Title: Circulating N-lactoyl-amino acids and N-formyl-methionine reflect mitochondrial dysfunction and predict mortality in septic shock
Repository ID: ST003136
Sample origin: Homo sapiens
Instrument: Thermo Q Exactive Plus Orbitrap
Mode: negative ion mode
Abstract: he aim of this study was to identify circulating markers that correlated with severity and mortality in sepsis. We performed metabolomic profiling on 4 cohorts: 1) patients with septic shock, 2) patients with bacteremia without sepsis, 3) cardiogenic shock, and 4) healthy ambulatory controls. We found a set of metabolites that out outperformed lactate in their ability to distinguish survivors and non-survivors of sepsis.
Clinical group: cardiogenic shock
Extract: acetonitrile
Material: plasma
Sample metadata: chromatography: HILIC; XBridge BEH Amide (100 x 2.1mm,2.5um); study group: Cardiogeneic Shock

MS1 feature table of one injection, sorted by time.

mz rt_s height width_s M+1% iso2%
159.103 833 1.3e4 9 - -
244.985 833 1.0e4 16 - -
271.897 833 9.6e3 9 - -
194.921 834 1.6e4 43 - -
159.030 834 1.3e4 38 - -
141.023 835 1.3e4 13 - -
218.942 835 1.1e4 38 - -
430.835 837 1.9e4 52 - -
159.892 837 1.7e4 101 - -
320.997 837 1.4e4 16 - -
124.004 837 1.3e4 26 - -
142.041 837 1.1e4 7 - -
144.057 837 9.4e3 12 - -
194.918 838 2.1e4 87 - -
144.030 838 1.8e4 390 - -
288.900 838 9.6e3 12 - -
158.046 838 9.2e3 10 - -
131.046 838 9.2e3 17 - -
177.895 838 9.0e3 9 - -
316.927 839 1.2e4 20 - -
115.023 839 1.2e4 12 - -
259.921 840 1.0e4 13 - -
418.967 840 1.0e4 38 - -
156.952 840 9.5e3 7 - -
135.020 842 1.4e4 84 - -
175.962 843 1.1e4 24 - -
100.010 843 9.9e3 10 - -
272.895 844 1.8e4 106 - -
173.961 844 1.4e4 8 - -
212.989 844 1.1e4 25 - -
121.031 846 1.9e4 238 - -
125.024 846 1.1e4 26 - -
123.028 846 1.1e4 14 - -
245.961 847 1.8e4 56 - -
382.905 847 1.6e4 22 - -
209.999 847 1.3e4 25 - -
166.015 848 1.6e4 85 - -
221.971 848 1.2e4 5 - -
169.062 848 1.0e4 18 - -
111.045 848 9.8e3 8 - -
106.059 850 2.1e4 448 - -
298.948 850 1.8e4 44 - -
147.947 850 1.6e4 16 - -
372.866 850 1.4e4 20 - -
180.840 850 1.3e4 25 - -
93.035 850 9.2e3 12 - -
173.004 851 1.2e4 12 - -
133.041 852 1.8e4 25 - -
152.047 852 1.7e4 80 - -
105.047 854 1.9e4 37 - -
99.047 854 1.7e4 143 - -
158.127 854 1.5e4 17 - -
208.994 855 1.8e4 78 - -
183.068 855 1.6e4 10 - -
160.052 855 1.5e4 9 - -
152.035 855 1.5e4 76 - -
148.052 855 1.5e4 21 - -
392.025 855 1.5e4 54 - -
146.036 855 1.5e4 25 - -
174.041 855 1.3e4 21 - -
94.972 855 1.3e4 134 - -
146.046 855 1.0e4 20 - -
169.052 856 1.9e4 10 - -
159.030 856 1.6e4 12 - -
202.961 856 1.3e4 37 - -
170.073 856 1.2e4 5 - -
126.936 856 1.0e4 14 - -
416.022 857 2.0e4 21 - -
228.009 857 1.9e4 56 - -
234.929 857 1.8e4 51 - -
124.052 857 1.4e4 38 - -
88.024 857 1.4e4 141 - -
164.047 857 1.4e4 14 - -
175.062 857 1.4e4 12 - -
185.118 857 1.3e4 217 - -
144.992 857 1.2e4 25 - -
201.077 857 1.1e4 16 - -
210.939 857 1.1e4 42 - -
328.959 859 2.1e4 65 - -
195.068 859 1.6e4 8 - -
150.056 859 1.6e4 114 - -
396.931 859 1.4e4 38 - -
157.016 859 1.4e4 14 - -
330.034 859 1.1e4 16 - -
330.956 860 2.0e4 64 - -
173.962 860 2.0e4 34 - -
116.045 860 1.5e4 17 - -
145.041 860 1.4e4 17 - -
118.033 861 2.0e4 189 - -
147.020 861 1.9e4 80 - -
108.046 861 1.6e4 68 - -
96.029 861 1.2e4 12 - -
141.046 861 1.2e4 7 - -
191.056 863 1.6e4 460 - -
185.082 863 1.6e4 24 - -
314.982 863 1.5e4 22 - -
103.022 863 1.3e4 61 - -
104.036 863 1.1e4 12 - -
162.056 864 1.5e4 20 - -
150.002 864 1.5e4 56 - -
